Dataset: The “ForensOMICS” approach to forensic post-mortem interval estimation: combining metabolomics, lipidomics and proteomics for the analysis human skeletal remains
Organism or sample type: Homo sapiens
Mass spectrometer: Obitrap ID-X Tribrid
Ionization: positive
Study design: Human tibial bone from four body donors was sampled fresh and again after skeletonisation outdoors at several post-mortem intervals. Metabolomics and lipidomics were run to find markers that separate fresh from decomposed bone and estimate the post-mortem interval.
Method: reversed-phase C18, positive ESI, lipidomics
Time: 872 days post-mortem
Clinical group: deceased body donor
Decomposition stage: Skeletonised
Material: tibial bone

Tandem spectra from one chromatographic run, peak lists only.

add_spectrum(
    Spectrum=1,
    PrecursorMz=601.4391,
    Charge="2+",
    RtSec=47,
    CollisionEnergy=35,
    mz=[1085.7804, 889.9103, 815.6073, 713.6018, 571.2007, 481.9305, 443.0203, 374.9106, 295.8806, 287.6711, 274.1611, 267.2473, 244.3707, 221.1389, 218.6320, 204.3460, 199.6265, 197.9617, 197.3801, 177.1120, 173.4605, 171.6085, 140.9606, 134.0893, 133.0857, 129.4141, 120.9305, 113.9894],
    intensity=[88, 92, 74, 88, 82, 78, 67, 76, 87, 68, 68, 63, 68, 130, 67, 77, 77, 62, 63, 278, 1000, 65, 58, 73, 457, 49, 57, 48]
)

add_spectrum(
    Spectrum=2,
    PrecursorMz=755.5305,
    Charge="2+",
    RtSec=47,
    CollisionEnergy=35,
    mz=[1273.8992, 1071.0308, 952.6831, 885.9594, 748.0200, 587.5162, 397.2441, 370.8897, 357.3369, 314.9734, 313.3097, 313.1367, 309.1909, 284.1778, 278.2602, 272.5171, 269.2833, 255.1355, 221.1383, 199.1249, 177.1119, 173.4583, 147.3726, 147.3635, 147.3522, 147.3421, 134.0895, 133.0857],
    intensity=[160, 145, 155, 123, 142, 112, 126, 119, 131, 116, 153, 112, 184, 105, 106, 105, 105, 121, 456, 182, 600, 768, 169, 306, 338, 113, 144, 1000]
)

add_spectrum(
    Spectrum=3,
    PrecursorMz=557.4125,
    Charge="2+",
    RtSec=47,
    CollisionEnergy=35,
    mz=[661.4984, 635.3749, 632.2654, 629.7535, 571.2107, 480.2799, 373.2353, 241.4117, 212.9711, 198.6507, 193.0982, 183.3575, 175.7962, 173.4609, 133.0857, 120.0625, 116.2553, 114.0291, 108.0804, 105.8084],
    intensity=[106, 102, 105, 94, 101, 115, 102, 79, 87, 105, 80, 87, 81, 1000, 409, 54, 80, 76, 55, 53]
)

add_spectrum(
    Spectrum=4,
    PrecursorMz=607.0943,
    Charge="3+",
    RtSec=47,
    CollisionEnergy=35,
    mz=[1330.4192, 1168.8416, 873.4818, 594.7398, 480.5438, 451.8670, 442.6261, 380.4779, 331.5310, 303.4962, 287.2264, 263.9435, 261.5799, 260.7324, 245.9157, 243.4800, 227.2340, 221.1382, 198.8648, 177.1119, 173.4638, 173.4542, 170.8071, 156.1698, 155.2523, 152.0286],
    intensity=[114, 207, 113, 119, 105, 98, 92, 96, 85, 90, 94, 99, 101, 95, 87, 119, 104, 112, 96, 456, 1000, 585, 95, 82, 86, 90]
)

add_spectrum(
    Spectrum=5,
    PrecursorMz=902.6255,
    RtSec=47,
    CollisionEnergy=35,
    mz=[651.1826, 207.7965, 187.9513, 177.1125, 173.2150, 145.1097, 139.9378, 133.0856, 114.1104],
    intensity=[311, 245, 249, 308, 357, 211, 247, 1000, 198]
)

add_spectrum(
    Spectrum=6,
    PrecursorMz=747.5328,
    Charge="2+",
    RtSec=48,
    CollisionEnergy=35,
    mz=[1412.0005, 1258.9146, 1126.8345, 1125.8149, 1082.8021, 815.5198, 749.5350, 749.0358, 740.5238, 731.5422, 584.9160, 560.7982, 520.8492, 480.0604, 385.3687, 341.3405, 291.4348, 289.8412, 222.1411, 221.1381, 199.1250, 178.1146, 177.1119, 175.0963, 173.4658, 173.4567, 134.0891, 133.0857],
    intensity=[86, 87, 105, 85, 73, 62, 249, 208, 116, 112, 62, 65, 62, 70, 87, 116, 62, 62, 92, 262, 98, 130, 451, 95, 157, 562, 221, 1000]
)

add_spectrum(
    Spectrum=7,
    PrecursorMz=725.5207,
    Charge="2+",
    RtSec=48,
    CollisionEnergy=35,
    mz=[1168.8461, 1090.3829, 1037.7943, 846.1333, 828.5117, 807.6493, 725.5209, 717.5082, 686.3016, 410.5393, 397.2444, 353.2169, 341.3417, 314.5434, 277.3669, 244.7706, 243.5491, 221.1389, 215.6031, 199.1247, 177.1118, 175.0964, 173.4653, 173.4559, 149.1120, 138.5510, 134.0891, 133.0857],
    intensity=[83, 74, 76, 72, 96, 72, 117, 76, 72, 63, 104, 76, 100, 71, 61, 61, 76, 162, 61, 101, 397, 87, 317, 541, 61, 61, 65, 1000]
)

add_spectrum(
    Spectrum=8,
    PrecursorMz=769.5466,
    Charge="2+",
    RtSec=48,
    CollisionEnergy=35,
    mz=[1213.8739, 1212.8740, 1124.8215, 1123.1532, 1092.6843, 1048.6440, 1004.6182, 899.5387, 872.6715, 769.5479, 761.5330, 673.3590, 617.4240, 385.3682, 353.2188, 341.3413, 323.4322, 309.1909, 283.1752, 229.6518, 221.1382, 199.1251, 177.1119, 173.4597, 155.0992, 134.0889, 133.0857, 131.0701],
    intensity=[90, 82, 64, 66, 61, 109, 79, 93, 60, 163, 134, 73, 54, 146, 56, 222, 55, 147, 63, 84, 256, 102, 517, 625, 56, 87, 1000, 86]
)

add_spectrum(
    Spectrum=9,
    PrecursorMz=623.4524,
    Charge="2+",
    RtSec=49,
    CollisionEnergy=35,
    mz=[1142.8386, 1127.2220, 1097.7928, 1052.7673, 1009.7404, 872.5377, 784.4905, 615.4417, 411.0185, 357.3365, 353.2182, 313.3094, 309.1908, 295.1643, 269.9462, 269.2515, 232.8189, 229.6522, 221.1381, 199.1246, 178.2507, 178.1152, 177.1120, 173.4638, 173.4543, 134.0890, 133.0856, 117.0907],
    intensity=[62, 68, 103, 90, 94, 95, 69, 74, 63, 97, 82, 184, 105, 62, 60, 59, 65, 73, 275, 99, 60, 61, 542, 371, 193, 84, 1000, 162]
)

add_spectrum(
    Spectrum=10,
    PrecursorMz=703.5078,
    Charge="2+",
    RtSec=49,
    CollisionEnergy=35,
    mz=[1266.7600, 1213.8790, 1212.8639, 1169.8516, 695.4946, 582.6403, 446.2426, 426.3267, 403.6801, 385.3674, 341.3415, 309.1914, 283.1776, 251.6649, 238.5124, 229.6500, 221.8906, 221.1381, 181.3987, 177.1120, 173.4655, 173.4559, 158.2559, 156.5986, 150.2505, 137.5292, 133.0857, 131.0699],
    intensity=[83, 92, 104, 85, 104, 87, 70, 82, 71, 153, 176, 85, 68, 70, 70, 60, 60, 274, 61, 429, 288, 520, 65, 55, 59, 48, 1000, 68]
)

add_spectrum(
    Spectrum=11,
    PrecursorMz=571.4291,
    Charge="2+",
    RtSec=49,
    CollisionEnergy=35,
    mz=[948.7289, 946.9839, 904.6907, 881.4643, 816.6383, 811.3488, 784.4893, 740.4624, 679.4112, 649.8828, 635.3869, 591.3581, 554.4349, 538.0215, 518.6540, 428.7634, 372.2331, 371.2293, 341.3402, 335.7601, 265.1643, 221.1381, 199.1251, 177.1120, 173.4627, 173.4532, 133.0857, 117.0908],
    intensity=[155, 91, 108, 87, 117, 89, 95, 161, 116, 104, 154, 105, 299, 93, 89, 95, 91, 156, 153, 104, 117, 315, 137, 604, 774, 206, 1000, 143]
)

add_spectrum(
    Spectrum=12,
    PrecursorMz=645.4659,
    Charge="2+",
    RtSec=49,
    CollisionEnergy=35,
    mz=[1266.1553, 1249.1769, 1218.0380, 1096.7954, 1052.7695, 964.7187, 964.5323, 828.5187, 637.4511, 472.7603, 390.9386, 387.7265, 353.2183, 313.3103, 309.1898, 298.4194, 257.1089, 233.0662, 221.1382, 219.1231, 217.0425, 177.1120, 175.0965, 173.4615, 155.0988, 134.0893, 133.0857, 117.0907],
    intensity=[72, 70, 69, 84, 84, 113, 68, 84, 84, 61, 69, 56, 120, 120, 119, 55, 58, 54, 256, 67, 51, 474, 80, 740, 52, 65, 1000, 160]
)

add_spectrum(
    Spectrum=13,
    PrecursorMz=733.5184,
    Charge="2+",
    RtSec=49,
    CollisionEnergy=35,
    mz=[1393.0775, 1184.8358, 1166.6830, 917.5640, 725.5068, 656.8261, 634.5840, 461.5320, 446.0903, 372.8815, 357.3356, 353.2168, 313.3095, 269.2480, 243.6537, 243.1513, 221.1383, 199.1244, 182.6146, 179.3790, 177.1119, 173.4574, 147.3664, 147.3560, 147.3460, 147.3367, 134.0892, 133.0857],
    intensity=[89, 110, 81, 97, 121, 87, 82, 83, 83, 82, 96, 118, 97, 87, 87, 124, 267, 114, 98, 82, 401, 481, 156, 258, 120, 90, 147, 1000]
)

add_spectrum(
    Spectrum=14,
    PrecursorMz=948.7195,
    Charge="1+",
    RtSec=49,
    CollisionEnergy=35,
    mz=[932.6963, 692.5137, 658.1919, 359.9258, 333.3315, 304.2659, 190.0158, 182.8860, 177.1122, 133.0857, 129.0214, 126.0092, 115.8667, 110.0207, 96.0822],
    intensity=[433, 463, 430, 379, 371, 388, 368, 381, 409, 1000, 331, 284, 304, 227, 205]
)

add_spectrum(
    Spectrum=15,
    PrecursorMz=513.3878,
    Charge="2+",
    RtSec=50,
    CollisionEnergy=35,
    mz=[788.6087, 679.4071, 635.3834, 591.3581, 564.3589, 547.3333, 503.3064, 496.3929, 384.7369, 384.2366, 357.3376, 328.2046, 327.2010, 309.1904, 283.1745, 265.1638, 239.1493, 221.1382, 199.1252, 178.1153, 177.1120, 175.0964, 173.4636, 173.4540, 134.0892, 133.0857, 117.0911, 102.0673],
    intensity=[53, 61, 88, 115, 58, 120, 57, 117, 73, 131, 67, 279, 221, 63, 102, 98, 66, 315, 137, 63, 324, 69, 373, 169, 78, 1000, 77, 68]
)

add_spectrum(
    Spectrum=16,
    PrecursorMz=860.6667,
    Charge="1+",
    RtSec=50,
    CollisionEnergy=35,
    mz=[844.6459, 210.8118, 177.1118, 166.8216, 133.0856, 116.9051, 114.9882],
    intensity=[635, 233, 385, 202, 1000, 169, 173]
)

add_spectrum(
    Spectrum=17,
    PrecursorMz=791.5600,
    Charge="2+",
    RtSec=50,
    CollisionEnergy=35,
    mz=[1345.9563, 1344.9501, 1257.9075, 1180.7249, 1092.6755, 1048.6470, 1004.6188, 960.5887, 914.9219, 783.5482, 783.0483, 774.5629, 397.2437, 385.3677, 355.7935, 353.2172, 341.3416, 309.1906, 297.3146, 283.1750, 265.1629, 221.1383, 199.1250, 177.1120, 175.0965, 173.4590, 134.0890, 133.0857],
    intensity=[70, 62, 50, 55, 82, 51, 59, 93, 66, 88, 72, 82, 61, 77, 55, 75, 148, 140, 64, 59, 51, 326, 173, 484, 69, 455, 65, 1000]
)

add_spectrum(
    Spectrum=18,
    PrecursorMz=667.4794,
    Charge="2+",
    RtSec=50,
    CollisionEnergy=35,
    mz=[1185.8438, 1053.7654, 1008.7332, 872.5383, 797.1451, 682.3123, 659.4673, 357.3374, 353.2173, 313.3096, 309.1907, 283.1744, 265.1642, 242.8210, 221.1381, 206.6679, 199.1251, 182.7795, 177.1201, 177.1118, 173.4636, 173.4542, 162.5750, 151.9512, 150.6624, 134.0891, 133.0857, 131.0698],
    intensity=[82, 81, 93, 73, 55, 63, 131, 115, 97, 126, 76, 62, 97, 46, 229, 53, 114, 42, 79, 470, 435, 200, 48, 49, 39, 68, 1000, 56]
)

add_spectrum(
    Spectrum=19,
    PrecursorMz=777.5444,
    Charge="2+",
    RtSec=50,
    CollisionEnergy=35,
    mz=[1404.9712, 1361.9535, 1316.9199, 1229.8800, 1228.8600, 1184.8428, 1053.7729, 1048.6476, 1004.6190, 872.5385, 769.5311, 579.9061, 378.2537, 357.3355, 353.2171, 313.3092, 309.1896, 283.1750, 269.2835, 265.1645, 243.6529, 243.1513, 229.6511, 221.1381, 177.1120, 173.4637, 173.4543, 133.0856],
    intensity=[78, 79, 77, 85, 69, 91, 59, 93, 78, 73, 102, 61, 58, 73, 71, 151, 98, 115, 59, 94, 73, 64, 74, 274, 515, 364, 177, 1000]
)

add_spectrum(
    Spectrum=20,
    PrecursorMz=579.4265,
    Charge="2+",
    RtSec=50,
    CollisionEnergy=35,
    mz=[1086.3490, 965.7206, 964.7095, 921.6932, 920.6910, 828.5161, 811.4851, 740.4655, 636.3821, 635.3868, 571.4141, 570.9116, 522.6932, 450.2729, 357.3354, 313.3099, 289.6491, 283.1763, 243.1514, 221.1380, 199.1256, 177.1118, 173.4655, 173.4560, 155.0990, 134.0890, 133.0856, 117.0907],
    intensity=[63, 72, 73, 75, 80, 103, 69, 88, 71, 73, 94, 108, 61, 97, 79, 120, 65, 61, 133, 275, 105, 518, 210, 462, 84, 70, 1000, 107]
)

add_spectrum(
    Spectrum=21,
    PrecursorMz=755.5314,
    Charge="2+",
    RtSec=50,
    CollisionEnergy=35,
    mz=[1475.6901, 1230.8688, 1142.8243, 1097.8047, 748.0201, 747.5137, 552.4543, 467.7382, 357.3376, 283.1749, 274.8161, 243.6524, 238.0737, 221.1381, 209.2547, 199.1252, 178.1153, 177.1119, 175.0974, 173.4571, 149.6073, 147.3782, 147.3686, 147.3589, 147.3379, 134.0891, 133.0856, 131.0702],
    intensity=[81, 128, 117, 91, 111, 77, 84, 75, 82, 101, 67, 62, 62, 184, 67, 77, 69, 528, 81, 405, 61, 101, 102, 224, 80, 69, 1000, 119]
)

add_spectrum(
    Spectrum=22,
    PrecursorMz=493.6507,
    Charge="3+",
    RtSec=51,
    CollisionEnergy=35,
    mz=[276.1485, 265.8150, 221.1388, 199.1253, 177.1118, 173.4637, 173.4542, 147.1542, 133.0857],
    intensity=[158, 146, 307, 229, 369, 805, 336, 113, 1000]
)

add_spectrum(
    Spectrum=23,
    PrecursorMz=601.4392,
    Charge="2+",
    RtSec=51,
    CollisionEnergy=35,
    mz=[1054.7666, 1053.7572, 1009.7427, 965.7171, 829.5179, 785.4921, 741.4626, 724.4417, 593.9309, 593.4266, 472.7861, 417.2601, 358.3401, 357.3359, 353.2173, 313.3106, 309.1883, 283.1752, 239.1486, 221.1382, 199.1253, 178.1148, 177.1119, 173.4634, 173.4539, 134.0892, 133.0857, 117.0908],
    intensity=[85, 100, 99, 92, 70, 121, 66, 110, 77, 96, 84, 96, 79, 70, 78, 109, 72, 115, 83, 151, 125, 81, 518, 475, 185, 144, 1000, 104]
)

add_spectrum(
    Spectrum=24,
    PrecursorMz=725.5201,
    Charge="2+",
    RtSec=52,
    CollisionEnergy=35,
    mz=[943.4325, 640.1011, 518.8237, 414.6278, 339.1025, 318.3791, 318.3080, 259.3381, 235.2110, 224.1640, 221.1383, 177.1118, 173.4585, 154.1836, 140.9055, 137.2717, 134.0891, 133.0856, 131.0699, 128.2298, 126.8081],
    intensity=[83, 80, 82, 79, 68, 76, 74, 75, 66, 73, 111, 296, 1000, 62, 61, 65, 76, 735, 55, 52, 57]
)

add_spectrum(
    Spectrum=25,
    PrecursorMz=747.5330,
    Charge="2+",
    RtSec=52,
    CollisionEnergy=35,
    mz=[1301.9358, 1257.9082, 1145.9642, 1136.6920, 1092.6747, 1036.7609, 960.5849, 944.5812, 916.5632, 739.5211, 730.5413, 622.4953, 522.7651, 506.3085, 396.8091, 385.3682, 367.3907, 341.3410, 322.1891, 309.1905, 297.3155, 283.1743, 221.1380, 199.1247, 177.1120, 173.4617, 134.0891, 133.0856],
    intensity=[118, 130, 93, 109, 116, 101, 166, 86, 110, 128, 126, 99, 86, 83, 82, 169, 87, 278, 81, 92, 81, 93, 312, 156, 580, 993, 102, 1000]
)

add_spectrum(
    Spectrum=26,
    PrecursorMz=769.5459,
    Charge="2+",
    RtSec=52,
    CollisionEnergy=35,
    mz=[1124.2369, 1090.9547, 943.0094, 887.8090, 741.6333, 735.4539, 665.8965, 408.6248, 389.3145, 358.6352, 353.2182, 297.0099, 221.1379, 209.2331, 177.1117, 173.4669, 173.4576, 168.3052, 162.7962, 151.9915, 148.0939, 146.5788, 133.0857],
    intensity=[79, 92, 84, 84, 92, 81, 96, 73, 73, 93, 87, 86, 169, 71, 119, 155, 1000, 67, 72, 57, 60, 55, 429]
)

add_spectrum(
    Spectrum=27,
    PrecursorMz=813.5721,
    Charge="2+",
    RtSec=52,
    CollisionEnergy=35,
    mz=[1472.6312, 1375.1979, 1229.1545, 1137.6987, 952.5789, 740.0762, 627.2402, 581.2731, 580.4828, 556.9600, 491.4518, 396.9325, 385.3685, 354.5730, 343.5206, 342.3454, 341.3413, 283.1755, 230.8075, 229.6519, 221.6408, 221.1378, 194.7805, 177.1119, 175.0964, 173.4625, 173.4531, 150.7046],
    intensity=[80, 76, 69, 97, 69, 62, 75, 75, 64, 66, 62, 62, 118, 58, 67, 87, 82, 58, 57, 72, 62, 84, 61, 384, 58, 1000, 192, 60]
)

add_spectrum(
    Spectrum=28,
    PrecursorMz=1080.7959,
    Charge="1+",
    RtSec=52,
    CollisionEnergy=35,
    mz=[906.3683, 762.2328, 520.6501, 443.6525, 293.0152, 213.8475, 133.0858, 108.8726],
    intensity=[499, 498, 555, 557, 471, 474, 1000, 312]
)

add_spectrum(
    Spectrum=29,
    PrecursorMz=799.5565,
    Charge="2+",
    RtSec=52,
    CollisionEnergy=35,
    mz=[1273.9060, 1174.4001, 946.4341, 820.5437, 799.5574, 791.5478, 644.6093, 643.5775, 397.2482, 357.3371, 356.6785, 339.8323, 339.3275, 334.8049, 313.3084, 281.4771, 274.4783, 221.1379, 199.1256, 177.1120, 175.0963, 173.4623, 147.3715, 147.3603, 147.3513, 147.3416, 134.0892, 133.0856],
    intensity=[114, 97, 106, 99, 205, 161, 111, 114, 111, 120, 96, 100, 100, 103, 95, 105, 90, 221, 84, 479, 109, 595, 113, 204, 187, 96, 94, 1000]
)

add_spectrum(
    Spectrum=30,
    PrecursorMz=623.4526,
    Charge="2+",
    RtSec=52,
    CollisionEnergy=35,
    mz=[1055.9054, 1053.7736, 965.7208, 948.7994, 785.4922, 723.4357, 686.2449, 615.4427, 567.3928, 494.3023, 438.7679, 352.7352, 314.3153, 313.3096, 283.1753, 265.1643, 239.1489, 221.6390, 221.1384, 199.1252, 178.1156, 177.1118, 175.0966, 173.4607, 134.0891, 133.0856, 131.0700, 117.0907],
    intensity=[64, 65, 59, 59, 89, 70, 57, 100, 59, 78, 53, 53, 64, 131, 132, 90, 57, 70, 169, 78, 53, 365, 71, 526, 161, 1000, 73, 128]
)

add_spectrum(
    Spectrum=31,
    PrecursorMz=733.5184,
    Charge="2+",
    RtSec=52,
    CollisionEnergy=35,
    mz=[1299.4225, 1186.8474, 1063.1656, 1002.3542, 988.6089, 847.5128, 730.5077, 355.0403, 338.4473, 313.3100, 309.5275, 296.7412, 244.4331, 226.7321, 221.6398, 221.1381, 178.1153, 177.1120, 173.4624, 158.6006, 147.3957, 147.3771, 147.3673, 147.3569, 147.3476, 146.0708, 134.0892, 133.0856],
    intensity=[92, 124, 87, 93, 92, 105, 94, 94, 101, 132, 83, 83, 88, 103, 120, 232, 111, 237, 564, 78, 81, 93, 127, 294, 119, 78, 163, 1000]
)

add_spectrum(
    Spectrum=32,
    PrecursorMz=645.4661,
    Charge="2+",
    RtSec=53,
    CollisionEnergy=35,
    mz=[1053.7623, 1009.7401, 965.7094, 921.6913, 917.5746, 829.5178, 689.3179, 637.4512, 510.7522, 461.2866, 442.7665, 358.3400, 314.3134, 313.3099, 306.8517, 283.1750, 243.1506, 222.1406, 221.6399, 221.1381, 199.1249, 177.1120, 175.0965, 173.4579, 134.0891, 133.0856, 131.0699, 117.0907],
    intensity=[64, 85, 71, 54, 61, 119, 54, 85, 52, 60, 87, 54, 57, 99, 68, 132, 66, 52, 78, 248, 68, 414, 59, 625, 72, 1000, 69, 204]
)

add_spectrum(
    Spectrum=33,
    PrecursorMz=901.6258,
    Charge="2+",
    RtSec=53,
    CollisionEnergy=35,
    mz=[1544.3982, 1491.7705, 1398.8835, 1368.6846, 590.0988, 221.6396, 177.1123, 173.9563, 173.4670, 173.4578, 159.4571, 154.9090, 151.6934],
    intensity=[107, 114, 108, 93, 113, 95, 161, 74, 126, 1000, 78, 71, 76]
)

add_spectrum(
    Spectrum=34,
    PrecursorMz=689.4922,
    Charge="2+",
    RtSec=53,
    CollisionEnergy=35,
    mz=[1142.8378, 1054.7722, 1000.9731, 917.5744, 844.7114, 783.3835, 732.4092, 352.3187, 304.9004, 284.1783, 221.1378, 178.1154, 177.1120, 173.4657, 173.4565, 161.1170, 148.2546, 147.3856, 147.3761, 147.3661, 147.3569, 147.3468, 147.3376, 147.3284, 145.8326, 134.0891, 133.0857, 124.0804],
    intensity=[91, 127, 85, 92, 101, 93, 80, 82, 79, 77, 163, 126, 352, 151, 408, 78, 62, 82, 107, 123, 294, 65, 83, 74, 68, 166, 1000, 62]
)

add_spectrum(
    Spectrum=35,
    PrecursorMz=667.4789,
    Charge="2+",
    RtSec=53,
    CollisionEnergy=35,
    mz=[1334.2876, 1141.8190, 1097.7913, 1053.7643, 1052.7689, 1041.7784, 1008.7361, 965.7117, 960.5933, 872.5427, 855.5186, 667.4783, 659.4635, 441.2690, 357.3372, 353.2177, 327.2016, 313.3094, 309.1902, 283.1747, 265.1642, 221.1381, 199.1250, 177.1119, 173.4633, 173.4540, 161.1170, 133.0856],
    intensity=[61, 92, 105, 61, 87, 57, 87, 76, 72, 99, 88, 134, 120, 67, 66, 69, 70, 141, 75, 98, 60, 263, 101, 459, 357, 127, 73, 1000]
)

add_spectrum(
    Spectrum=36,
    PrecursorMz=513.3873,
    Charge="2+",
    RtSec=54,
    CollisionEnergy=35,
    mz=[973.2587, 592.3640, 504.3095, 493.9213, 483.9151, 398.5815, 327.3048, 283.1759, 266.6905, 265.8113, 230.5596, 215.4961, 199.1251, 177.1119, 173.4586, 148.2594, 141.9192, 135.9312, 133.0857, 132.4658, 121.3060, 118.9592, 117.0909],
    intensity=[121, 116, 101, 106, 91, 100, 94, 124, 89, 94, 90, 93, 199, 382, 966, 72, 77, 64, 1000, 74, 61, 64, 90]
)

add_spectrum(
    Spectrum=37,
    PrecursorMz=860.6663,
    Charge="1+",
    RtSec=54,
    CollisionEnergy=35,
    mz=[844.6437, 540.8843, 508.4309, 476.9897, 383.0890, 342.3456, 274.1784, 206.8487, 177.1120, 138.0810, 135.9081, 133.0856, 127.8323, 121.9047, 113.0899, 112.0514, 103.0419],
    intensity=[360, 308, 300, 263, 320, 297, 262, 281, 471, 211, 183, 1000, 163, 187, 191, 171, 150]
)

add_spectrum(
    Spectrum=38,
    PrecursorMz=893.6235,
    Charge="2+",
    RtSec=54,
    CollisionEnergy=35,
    mz=[1754.8643, 1716.0529, 1288.5964, 1230.9678, 1216.5707, 1111.1041, 1043.5039, 1042.6028, 752.4759, 606.6394, 466.2974, 390.4699, 310.3939, 215.3258, 207.0552, 182.3121, 173.4669, 173.4575, 155.5964],
    intensity=[122, 101, 96, 81, 85, 86, 83, 76, 83, 74, 97, 99, 70, 74, 66, 65, 164, 1000, 55]
)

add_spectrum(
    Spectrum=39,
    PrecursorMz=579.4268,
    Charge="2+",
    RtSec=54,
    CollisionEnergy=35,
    mz=[1009.7433, 1008.7382, 964.7050, 920.6843, 876.6639, 828.5166, 784.4894, 740.4597, 696.4377, 679.4086, 635.3860, 608.3856, 591.3575, 570.9130, 357.3366, 353.2169, 313.3101, 309.1904, 265.1646, 243.1505, 221.1381, 199.1249, 177.1119, 173.4603, 133.0856, 131.0701, 124.0802, 117.0906],
    intensity=[62, 78, 70, 80, 74, 62, 97, 69, 72, 64, 102, 63, 118, 79, 82, 107, 139, 91, 62, 63, 298, 165, 598, 405, 1000, 68, 70, 136]
)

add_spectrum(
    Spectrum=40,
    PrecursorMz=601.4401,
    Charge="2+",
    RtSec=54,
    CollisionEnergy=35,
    mz=[1009.7402, 966.7163, 965.7136, 873.5453, 723.4349, 696.4333, 679.4123, 593.4251, 472.7918, 417.2590, 314.3140, 313.3094, 309.1896, 283.1740, 265.1648, 243.1512, 221.6398, 221.1382, 199.6266, 199.1252, 178.1153, 177.1119, 173.4661, 173.4570, 134.0890, 133.0856, 131.0704, 117.0908],
    intensity=[166, 77, 96, 67, 95, 73, 75, 82, 101, 105, 75, 65, 65, 131, 68, 74, 112, 243, 95, 116, 91, 642, 92, 377, 138, 1000, 92, 137]
)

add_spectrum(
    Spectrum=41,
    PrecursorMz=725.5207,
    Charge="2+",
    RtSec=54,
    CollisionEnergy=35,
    mz=[1256.9077, 1212.8693, 1169.8641, 1168.8494, 1081.7992, 1048.6479, 1005.6249, 960.5979, 916.5666, 725.5188, 717.5100, 717.0062, 385.3676, 353.2163, 341.3416, 297.3153, 283.1743, 273.6781, 265.1645, 243.1512, 236.3115, 221.1382, 199.1250, 177.1119, 173.4646, 173.4550, 134.0890, 133.0856],
    intensity=[49, 58, 47, 57, 51, 68, 59, 81, 79, 81, 97, 83, 83, 66, 158, 76, 66, 50, 110, 80, 52, 291, 102, 434, 176, 167, 86, 1000]
)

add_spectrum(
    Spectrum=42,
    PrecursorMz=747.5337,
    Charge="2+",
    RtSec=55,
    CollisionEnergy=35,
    mz=[1277.1034, 1257.8962, 1256.8990, 1168.8461, 1124.8257, 1109.8123, 1017.4069, 916.5663, 872.5393, 764.8278, 747.5411, 730.5383, 610.6130, 529.3168, 397.2446, 385.3675, 341.3420, 309.1909, 275.8829, 265.1645, 243.1506, 221.6393, 221.1383, 199.1249, 177.1119, 173.4587, 171.3766, 133.0856],
    intensity=[67, 94, 85, 64, 80, 74, 67, 110, 87, 59, 173, 121, 59, 66, 64, 97, 140, 77, 59, 82, 68, 63, 221, 115, 556, 771, 60, 1000]
)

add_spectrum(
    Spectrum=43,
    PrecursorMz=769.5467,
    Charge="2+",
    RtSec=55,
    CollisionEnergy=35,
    mz=[1345.9598, 1257.9025, 1256.9028, 1169.8529, 1092.6798, 1048.6455, 1005.6193, 960.5958, 916.5620, 769.5466, 761.5349, 761.0330, 635.3876, 397.2437, 385.3686, 353.2174, 341.3417, 309.1899, 283.1743, 265.1642, 253.2881, 221.1383, 199.6267, 199.1252, 177.1119, 173.4608, 133.0857, 131.0702],
    intensity=[75, 69, 67, 85, 57, 92, 75, 62, 57, 193, 81, 84, 75, 86, 115, 78, 169, 108, 100, 74, 59, 293, 68, 82, 474, 469, 1000, 65]
)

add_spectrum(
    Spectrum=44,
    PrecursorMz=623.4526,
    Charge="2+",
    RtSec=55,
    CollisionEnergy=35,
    mz=[1009.7455, 934.1769, 636.3912, 389.1281, 357.3375, 327.2016, 314.3138, 313.3101, 231.4591, 221.1382, 204.3328, 201.3972, 199.7451, 199.1254, 199.0577, 189.0758, 187.7733, 178.5748, 177.1120, 176.0792, 173.4656, 173.4561, 168.9412, 152.1639, 148.1635, 134.0889, 133.0856, 117.0907],
    intensity=[131, 119, 141, 109, 112, 111, 141, 113, 87, 196, 96, 90, 104, 114, 98, 103, 89, 87, 536, 97, 481, 942, 85, 110, 88, 149, 1000, 253]
)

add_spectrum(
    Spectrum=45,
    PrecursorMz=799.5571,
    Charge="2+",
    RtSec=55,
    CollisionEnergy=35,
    mz=[1405.9738, 1370.2040, 1317.9321, 1283.2609, 1273.8958, 1272.8890, 1228.8766, 1175.4861, 1114.1515, 1048.6478, 916.5669, 799.5561, 400.5024, 357.3377, 313.3099, 309.1910, 283.1761, 265.1646, 251.6650, 230.1544, 221.1382, 221.1272, 199.1257, 177.1119, 173.4633, 173.4540, 161.1171, 133.0857],
    intensity=[83, 64, 85, 77, 115, 88, 69, 66, 68, 83, 79, 247, 62, 113, 143, 85, 88, 85, 73, 64, 266, 65, 125, 464, 458, 172, 89, 1000]
)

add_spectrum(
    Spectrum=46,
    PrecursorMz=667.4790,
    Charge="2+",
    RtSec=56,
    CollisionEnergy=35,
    mz=[1141.8157, 1140.8171, 1097.7922, 1009.7428, 1008.7404, 960.5967, 873.5449, 872.5391, 855.5146, 784.4865, 667.4772, 659.4652, 658.9598, 397.2435, 357.3365, 353.2173, 313.3096, 309.1906, 283.1747, 265.1645, 229.6516, 221.1382, 199.1251, 177.1119, 175.0961, 173.4590, 155.0990, 133.0856],
    intensity=[69, 67, 71, 64, 112, 75, 56, 87, 91, 87, 73, 85, 53, 54, 99, 94, 166, 65, 106, 54, 89, 271, 137, 562, 75, 361, 55, 1000]
)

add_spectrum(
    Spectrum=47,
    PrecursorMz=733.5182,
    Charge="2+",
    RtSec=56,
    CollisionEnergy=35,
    mz=[1274.9019, 954.5242, 901.2186, 840.7026, 799.8234, 753.8532, 329.1659, 296.5114, 291.7020, 279.7590, 221.1377, 212.0897, 211.5982, 207.3721, 202.0122, 199.6264, 186.5610, 186.4417, 178.1149, 177.1118, 173.4659, 173.4563, 163.3121, 162.8463, 142.6412, 134.0890, 133.0856, 131.0704],
    intensity=[120, 113, 109, 129, 111, 108, 110, 114, 108, 120, 225, 99, 119, 118, 99, 144, 90, 97, 107, 468, 443, 1000, 94, 92, 100, 116, 989, 113]
)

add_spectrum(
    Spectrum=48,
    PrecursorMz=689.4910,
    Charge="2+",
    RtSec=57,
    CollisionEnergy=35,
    mz=[1186.8406, 1098.7982, 1050.6495, 973.3398, 956.1938, 886.6539, 691.4643, 666.5822, 536.5334, 517.7278, 495.6969, 478.2289, 371.2269, 337.8182, 309.1922, 304.1413, 288.9229, 284.1788, 233.6483, 221.1378, 215.9691, 177.1118, 173.4603, 160.4311, 134.0889, 133.0857, 129.5615, 125.7090],
    intensity=[85, 81, 97, 79, 87, 82, 108, 89, 73, 68, 70, 71, 75, 66, 87, 70, 92, 75, 65, 250, 73, 469, 1000, 59, 117, 827, 53, 51]
)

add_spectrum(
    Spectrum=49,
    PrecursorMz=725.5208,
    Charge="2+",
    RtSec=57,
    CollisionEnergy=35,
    mz=[1168.8503, 1124.8192, 1049.6508, 1048.6437, 1004.6231, 960.5928, 943.5439, 784.4894, 725.5176, 717.5042, 717.0042, 646.0014, 550.1341, 491.4304, 397.2438, 385.3687, 353.2167, 341.3418, 283.1743, 243.1517, 221.1382, 219.5331, 199.1253, 177.1120, 173.4629, 173.4537, 133.0857, 131.0702],
    intensity=[74, 80, 58, 86, 105, 116, 68, 107, 178, 63, 82, 59, 58, 65, 96, 105, 158, 151, 110, 88, 309, 64, 58, 537, 500, 129, 1000, 89]
)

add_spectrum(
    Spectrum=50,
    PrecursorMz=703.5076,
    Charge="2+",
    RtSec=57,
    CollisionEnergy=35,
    mz=[1197.2148, 1126.8315, 1038.7668, 738.0610, 723.4401, 705.5086, 696.5016, 650.2010, 584.6980, 386.3705, 385.3683, 370.1486, 342.3447, 341.3430, 309.1891, 307.2749, 306.8513, 283.1749, 265.1142, 222.1415, 221.1379, 178.1151, 177.1120, 173.4633, 173.4534, 134.0892, 133.0857, 131.0699],
    intensity=[62, 107, 90, 60, 58, 128, 70, 58, 65, 93, 71, 61, 82, 111, 62, 62, 65, 70, 62, 70, 250, 108, 504, 505, 182, 208, 1000, 63]
)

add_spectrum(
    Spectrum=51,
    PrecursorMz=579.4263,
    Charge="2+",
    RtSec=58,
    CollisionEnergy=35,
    mz=[1144.1006, 964.7146, 921.6886, 877.6654, 876.6665, 833.6386, 832.6319, 788.5912, 784.4960, 740.4614, 705.2212, 679.4128, 635.3846, 357.3371, 353.2168, 314.3134, 313.3104, 309.1895, 283.1747, 273.9508, 265.1641, 222.4937, 221.1383, 199.1249, 177.1118, 173.4606, 133.0856, 117.0909],
    intensity=[67, 107, 78, 109, 65, 74, 77, 65, 79, 102, 71, 72, 88, 79, 88, 72, 131, 74, 108, 66, 112, 63, 213, 220, 662, 646, 1000, 121]
)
